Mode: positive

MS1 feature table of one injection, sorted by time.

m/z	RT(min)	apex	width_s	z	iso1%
130.966	3.69	1.8e4	100	-	-
884.481	3.69	1.0e4	3	1	15
558.365	3.69	8.1e3	2	-	-
737.737	3.69	6.7e3	2	-	-
580.344	3.69	4.9e3	2	-	-
775.482	3.69	1.3e4	2	2	68
523.001	3.69	1.3e4	2	3	76
158.961	3.69	6.6e3	126	-	-
524.650	3.69	6.0e3	2	3	81
777.960	3.69	4.6e3	2	2	66
517.325	3.69	4.5e3	2	3	83
537.676	3.71	1.5e4	2	3	79
797.498	3.71	9.7e3	2	2	85
539.327	3.71	7.0e3	2	3	77
552.353	3.73	1.7e4	2	3	76
819.510	3.73	9.8e3	2	2	79
197.173	3.73	1.0e4	91	-	-
554.004	3.73	7.5e3	3	3	82
595.344	3.73	5.8e3	2	1	40
591.316	3.74	5.0e3	2	1	36
567.028	3.75	1.7e4	2	3	91
272.200	3.75	1.5e4	2	-	-
841.523	3.75	8.9e3	2	2	79
568.678	3.75	7.7e3	2	3	87
561.352	3.75	4.4e3	2	3	79
337.227	3.75	7.8e3	2	1	23
583.354	3.76	8.0e3	3	3	84
124.086	3.76	4.9e3	50	-	-
581.702	3.76	1.8e4	2	3	89
863.535	3.76	9.0e3	2	2	83
264.121	3.76	5.8e3	3	-	-
326.085	3.77	8.7e3	2	1	19
761.913	3.77	3.1e4	3	-	-
596.379	3.77	2.0e4	2	3	84
761.582	3.77	1.3e4	3	1	43
885.547	3.77	8.8e3	2	2	78
914.093	3.78	3.4e4	3	1	8
914.291	3.78	3.0e4	3	-	-
913.895	3.78	2.7e4	3	1	22
761.746	3.78	2.3e4	3	3	119
914.495	3.78	2.1e4	3	-	-
762.246	3.78	1.9e4	3	-	-
914.695	3.78	1.1e4	3	-	-
913.697	3.78	8.9e3	3	-	-
598.030	3.78	8.7e3	2	3	79
921.881	3.78	6.3e3	3	-	-
921.683	3.78	6.2e3	3	-	-
768.237	3.78	6.0e3	3	-	-
773.166	3.78	5.8e3	3	2	51
768.069	3.78	4.7e3	3	3	128
611.052	3.79	1.8e4	2	3	89
342.264	3.79	1.6e4	2	1	19
907.561	3.79	7.6e3	2	2	87
612.705	3.79	7.5e3	2	3	86
198.185	3.79	3.1e4	209	-	-
385.147	3.79	1.6e4	2	1	15
81.520	3.80	1.2e4	84	-	-
625.729	3.80	1.6e4	2	3	92
929.577	3.80	7.6e3	2	2	87
627.380	3.80	6.8e3	2	3	105
255.945	3.82	1.8e4	18	-	-
640.406	3.82	1.6e4	2	3	92
951.590	3.82	6.5e3	2	2	97
642.057	3.82	7.5e3	2	3	95
720.453	3.83	2.3e4	3	1	33
742.434	3.83	1.9e4	3	1	32
844.254	3.83	5.7e3	2	-	-
676.797	3.83	4.8e3	2	2	79
655.080	3.83	1.5e4	2	3	92
656.731	3.83	6.9e3	2	3	87
973.599	3.83	6.4e3	2	2	98
496.069	3.83	5.5e3	2	-	-
844.452	3.83	5.5e3	2	-	-
495.819	3.83	5.3e3	2	2	59
844.049	3.83	4.7e3	2	-	-
399.768	3.83	4.6e3	24	-	-
497.307	3.83	4.4e3	2	-	-
758.569	3.84	1.1e4	22	1	43
315.178	3.84	4.8e3	3	-	-
669.755	3.84	1.3e4	2	3	113
507.077	3.84	7.2e3	2	-	-
506.825	3.84	6.8e3	2	2	63
671.406	3.84	6.4e3	2	3	100
995.614	3.84	6.2e3	2	2	94
508.315	3.84	5.8e3	2	-	-
508.062	3.84	4.5e3	2	2	67
517.833	3.85	6.8e3	2	2	76
519.319	3.85	5.2e3	2	-	-
684.431	3.86	1.3e4	2	3	102
518.081	3.86	7.8e3	2	-	-
686.083	3.86	6.3e3	2	3	103
519.071	3.86	5.2e3	2	2	59
866.867	3.86	5.3e3	3	-	-
867.070	3.86	4.9e3	2	-	-
716.456	3.87	5.1e4	3	1	34
558.362	3.87	4.8e4	2	1	24
522.342	3.87	1.8e4	3	1	25
734.954	3.87	1.5e4	2	-	-
772.424	3.87	1.2e4	2	1	33
699.107	3.87	1.2e4	2	3	150
698.446	3.87	9.9e3	3	-	-
528.838	3.87	9.0e3	2	2	62
529.090	3.87	8.9e3	2	-	-
530.327	3.87	6.2e3	2	-	-
530.076	3.87	6.2e3	2	2	63
576.620	3.87	6.0e3	2	-	-
700.758	3.87	5.8e3	2	3	95
740.476	3.87	5.7e3	2	1	47
756.731	3.87	4.9e3	1	-	-
540.350	3.87	1.9e4	3	-	-
540.096	3.88	1.2e4	2	-	-
713.781	3.88	1.2e4	2	3	111
541.336	3.88	8.0e3	2	-	-
541.083	3.88	7.3e3	2	2	64
715.431	3.88	5.1e3	2	3	115
539.844	3.88	9.6e3	2	-	-
748.446	3.89	1.1e4	6	-	-
552.091	3.89	7.9e3	2	2	71
551.103	3.89	1.4e4	2	-	-
728.456	3.89	1.3e4	2	3	95
550.850	3.89	1.2e4	2	2	69
552.343	3.89	8.5e3	2	-	-
730.107	3.89	5.5e3	2	3	105
546.844	3.89	4.9e3	2	-	-
561.857	3.90	1.4e4	2	2	78
563.346	3.90	1.0e4	2	-	-
562.611	3.90	4.8e3	2	-	-
562.110	3.90	1.6e4	2	-	-
743.133	3.90	1.1e4	2	3	108
563.096	3.90	8.5e3	2	2	79
744.784	3.90	5.4e3	2	3	88
557.851	3.90	4.5e3	2	-	-
757.807	3.91	1.1e4	2	3	114
759.462	3.91	5.3e3	2	3	96
573.617	3.91	5.1e3	2	-	-
573.117	3.91	1.8e4	2	-	-
572.864	3.91	1.4e4	2	2	81
574.354	3.91	1.2e4	2	-	-
574.103	3.91	9.7e3	2	2	68
568.858	3.91	4.9e3	2	-	-
401.152	3.92	2.1e4	2	1	20
774.142	3.92	5.2e3	2	3	123
584.123	3.93	2.2e4	2	-	-
583.871	3.93	1.9e4	2	2	73
772.484	3.93	1.3e4	2	3	109
585.361	3.93	1.3e4	2	1	27
585.109	3.93	1.1e4	2	2	69
584.623	3.93	6.0e3	2	-	-
579.868	3.93	5.0e3	2	-	-
579.613	3.93	4.7e3	2	2	78
780.552	3.93	4.6e3	19	-	-
594.878	3.93	2.1e4	2	2	83
596.367	3.93	1.6e4	2	-	-
596.117	3.93	1.3e4	2	2	83
788.809	3.93	4.6e3	3	3	126
586.607	3.93	4.4e3	3	-	-
595.128	3.94	2.5e4	2	-	-
782.565	3.94	1.0e4	17	-	-
595.629	3.94	8.1e3	2	-	-
590.870	3.94	7.0e3	2	-	-
590.621	3.94	5.2e3	2	2	85
596.867	3.94	4.7e3	2	-	-
801.835	3.94	1.0e4	3	3	139
787.155	3.94	8.7e3	3	3	142
279.092	3.94	8.1e3	114	-	-
785.588	3.94	5.8e3	5	-	-
597.615	3.94	4.9e3	2	-	-
803.481	3.94	4.6e3	3	3	122
606.135	3.95	2.8e4	2	2	39
605.884	3.95	2.2e4	2	2	92
607.371	3.95	1.6e4	2	1	26
607.122	3.95	1.4e4	2	2	77
601.876	3.95	7.7e3	2	-	-
608.620	3.95	6.1e3	3	-	-
601.625	3.95	6.0e3	2	2	74
803.489	3.95	5.6e3	2	3	99
607.874	3.95	5.1e3	2	2	81
961.871	3.95	4.4e3	2	-	-
618.380	3.95	2.0e4	2	1	26
816.510	3.95	1.3e4	2	3	127
612.634	3.95	6.5e3	2	2	78
960.283	3.95	4.4e3	2	-	-
617.142	3.96	3.5e4	2	-	-
616.891	3.96	2.7e4	2	2	86
760.583	3.96	1.8e4	21	-	-
618.129	3.96	1.7e4	2	2	75
617.643	3.96	1.2e4	2	-	-
818.162	3.96	7.4e3	1	3	107
612.886	3.96	7.3e3	2	-	-
618.881	3.96	6.4e3	2	2	81
784.583	3.96	6.3e3	18	-	-
628.149	3.96	4.2e4	2	-	-
627.899	3.96	3.2e4	2	2	91
629.387	3.96	2.2e4	2	1	30
629.138	3.96	1.8e4	2	2	86
831.185	3.96	1.6e4	2	3	123
628.651	3.96	1.3e4	2	-	-
507.117	3.96	7.2e3	2	-	-
629.888	3.96	7.0e3	2	2	93
623.640	3.96	6.7e3	2	2	90
506.914	3.96	6.2e3	2	-	-
832.836	3.96	6.1e3	3	3	124
506.327	3.96	5.1e3	2	-	-
507.314	3.96	4.7e3	2	-	-
505.923	3.96	4.7e3	2	-	-
623.890	3.97	9.7e3	2	-	-
630.633	3.97	7.8e3	3	2	63
757.456	3.97	7.0e3	4	-	-
506.126	3.97	6.4e3	2	-	-
783.573	3.97	4.8e3	7	-	-
639.157	3.97	5.6e4	2	-	-
638.904	3.97	3.5e4	2	2	102
640.394	3.97	2.8e4	2	1	29
640.142	3.97	2.2e4	2	2	92
845.861	3.97	1.8e4	2	3	133
639.655	3.97	1.7e4	2	-	-
515.921	3.97	1.2e4	2	-	-
514.930	3.97	1.2e4	2	-	-
634.898	3.97	1.1e4	2	-	-
515.720	3.97	1.1e4	2	-	-
847.512	3.97	1.0e4	2	3	106
640.893	3.97	9.7e3	2	2	83
515.132	3.97	8.9e3	2	-	-
516.124	3.97	7.9e3	2	-	-
514.732	3.97	7.8e3	2	-	-
634.647	3.97	7.7e3	2	2	92
511.524	3.97	5.9e3	2	-	-
512.516	3.97	4.7e3	2	-	-
511.323	3.97	4.6e3	2	-	-
651.902	3.98	1.1e4	2	-	-
641.641	3.98	9.5e3	2	-	-
946.378	3.98	7.1e3	2	-	-
520.532	3.98	6.7e3	2	-	-
521.120	3.98	6.0e3	2	-	-
649.911	3.98	4.5e4	2	2	94
651.400	3.98	3.3e4	2	-	-
651.150	3.98	2.4e4	2	2	91
860.535	3.98	2.2e4	2	3	132
650.662	3.98	2.2e4	2	-	-
523.737	3.98	1.8e4	2	-	-
524.724	3.98	1.7e4	2	1	42
523.534	3.98	1.5e4	2	-	-
524.527	3.98	1.4e4	2	-	-
524.928	3.98	1.2e4	2	-	-
645.904	3.98	1.2e4	2	-	-
523.937	3.98	1.2e4	2	-	-
862.187	3.98	1.1e4	2	3	124
841.281	3.98	1.1e4	5	-	-
645.651	3.98	9.7e3	2	2	83
520.329	3.98	8.7e3	2	-	-
520.130	3.98	6.5e3	2	-	-
524.134	3.98	6.3e3	2	-	-
946.502	3.98	6.2e3	2	-	-
521.320	3.98	6.1e3	2	-	-
525.127	3.98	5.3e3	2	-	-
525.923	3.98	4.8e3	1	-	-
521.521	3.98	4.7e3	2	-	-
808.583	3.98	4.7e3	8	-	-
660.917	3.99	5.3e4	2	2	98
662.154	3.99	2.9e4	2	2	95
532.543	3.99	2.9e4	2	-	-
533.532	3.99	2.6e4	2	-	-
532.340	3.99	2.4e4	2	-	-
532.743	3.99	2.1e4	2	-	-
533.733	3.99	1.7e4	2	-	-
656.910	3.99	1.6e4	3	-	-
652.646	3.99	1.2e4	3	-	-
656.660	3.99	9.8e3	2	2	101
786.599	3.99	9.2e3	18	1	51
528.934	3.99	9.1e3	2	-	-
529.336	3.99	9.1e3	2	-	-
652.899	3.99	9.0e3	2	-	-
530.127	3.99	8.1e3	2	-	-
530.327	3.99	6.1e3	2	-	-
648.396	3.99	5.2e3	2	-	-
841.623	3.99	5.0e3	3	-	-
545.928	3.99	4.8e3	1	-	-
721.528	3.99	4.6e3	3	-	-
658.401	3.99	4.6e3	1	-	-
529.536	3.99	4.5e3	2	-	-
662.406	3.99	4.0e4	2	1	29
875.210	3.99	2.8e4	2	3	134
661.669	3.99	2.7e4	2	-	-
533.332	3.99	2.0e4	2	-	-
663.654	3.99	1.6e4	3	-	-
876.861	3.99	1.4e4	3	3	130
529.137	3.99	1.3e4	2	-	-
532.943	3.99	1.1e4	2	-	-
534.327	3.99	9.4e3	2	-	-
533.933	3.99	8.9e3	2	-	-
534.728	3.99	7.9e3	2	-	-
529.924	3.99	5.5e3	2	-	-
658.151	3.99	5.2e3	2	-	-
657.411	3.99	4.8e3	2	-	-
541.348	4.00	5.2e4	2	-	-
673.412	4.00	4.9e4	2	1	30
542.338	4.00	4.0e4	2	-	-
889.887	4.00	3.6e4	2	3	142
672.678	4.00	3.5e4	2	-	-
541.147	4.00	3.4e4	2	-	-
541.548	4.00	3.3e4	2	-	-
542.136	4.00	3.3e4	2	-	-
542.539	4.00	3.0e4	2	-	-
673.915	4.00	1.9e4	2	2	77
891.538	4.00	1.8e4	2	3	128
667.916	4.00	1.8e4	2	-	-
537.940	4.00	1.7e4	2	-	-
541.748	4.00	1.5e4	2	-	-
538.144	4.00	1.4e4	2	-	-
543.131	4.00	1.4e4	2	-	-
537.740	4.00	1.3e4	2	-	-
542.738	4.00	1.2e4	2	-	-
662.906	4.00	1.2e4	2	2	99
667.666	4.00	1.2e4	2	2	99
538.728	4.00	9.1e3	2	-	-
539.133	4.00	8.7e3	1	-	-
538.343	4.00	6.9e3	2	-	-
554.734	4.00	6.2e3	1	-	-
668.420	4.00	6.0e3	1	-	-
669.157	4.00	5.6e3	2	-	-
659.402	4.00	5.4e3	1	-	-
677.405	4.00	5.0e3	1	2	77
668.907	4.00	4.7e3	1	-	-
677.150	4.00	4.7e3	2	2	95
684.420	4.00	5.9e4	2	-	-
551.142	4.00	5.7e4	2	-	-
550.354	4.00	5.6e4	2	-	-
549.951	4.00	5.1e4	2	-	-
684.169	4.00	4.5e4	2	2	96
904.562	4.00	4.5e4	2	3	147
683.684	4.00	4.4e4	2	-	-
551.344	4.00	4.1e4	2	-	-
673.161	4.00	3.3e4	2	2	110
550.554	4.00	2.5e4	3	-	-
546.748	4.00	2.3e4	2	-	-
684.920	4.00	2.2e4	2	2	78
678.925	4.00	2.1e4	2	2	51
551.544	4.00	2.0e4	2	-	-
674.661	4.00	1.8e4	2	-	-
543.332	4.00	1.7e4	2	-	-
546.946	4.00	1.7e4	2	-	-
678.670	4.00	1.5e4	2	2	100
547.536	4.00	1.3e4	2	-	-
538.932	4.00	1.2e4	2	1	42
547.148	4.00	8.9e3	2	-	-
563.537	4.00	8.2e3	2	-	-
686.166	4.00	5.9e3	2	-	-
544.325	4.00	5.3e3	1	-	-
893.186	4.00	4.5e3	1	3	117
560.150	4.01	5.2e4	2	-	-
550.940	4.01	4.7e4	2	-	-
906.216	4.01	2.6e4	2	3	121
695.928	4.01	2.6e4	2	2	84
560.347	4.01	2.5e4	3	1	33
685.670	4.01	2.3e4	2	-	-
547.736	4.01	1.8e4	2	-	-
546.545	4.01	1.8e4	2	-	-
552.339	4.01	1.6e4	2	-	-
689.680	4.01	1.5e4	3	2	108
556.741	4.01	1.3e4	2	-	-
572.343	4.01	1.2e4	2	-	-
688.414	4.01	1.2e4	2	-	-
547.938	4.01	1.1e4	2	1	45
560.549	4.01	9.7e3	2	-	-
553.131	4.01	7.0e3	2	-	-
670.410	4.01	7.0e3	3	-	-
563.340	4.01	6.6e3	3	-	-
907.872	4.01	6.0e3	2	3	132
536.529	4.01	4.4e3	2	-	-
231.910	4.01	8.1e3	3	-	-
558.758	4.02	6.3e4	2	-	-
695.426	4.02	6.3e4	2	1	35
559.745	4.02	5.8e4	2	1	46
919.235	4.02	5.6e4	2	3	143
695.174	4.02	4.9e4	2	2	97
559.358	4.02	3.6e4	2	-	-
555.551	4.02	3.4e4	2	-	-
920.888	4.02	2.9e4	2	3	125
696.673	4.02	2.4e4	2	-	-
555.753	4.02	2.4e4	2	-	-
555.349	4.02	2.3e4	2	-	-
689.929	4.02	2.3e4	3	-	-
556.544	4.02	1.8e4	2	-	-
556.341	4.02	1.4e4	2	-	-
555.955	4.02	1.1e4	2	-	-
922.543	4.02	9.1e3	2	3	108
690.429	4.02	6.9e3	2	-	-
926.546	4.02	6.7e3	2	-	-
706.184	4.03	6.1e4	2	2	103
705.696	4.03	5.9e4	2	-	-
569.751	4.03	4.7e4	2	-	-
568.163	4.03	4.4e4	2	-	-
564.355	4.03	4.0e4	3	-	-
935.566	4.03	3.9e4	2	3	136
569.547	4.03	3.6e4	2	-	-
569.154	4.03	3.5e4	2	-	-
706.935	4.03	3.2e4	2	2	70
564.557	4.03	3.2e4	2	-	-
700.937	4.03	3.1e4	3	-	-
707.681	4.03	3.0e4	2	-	-
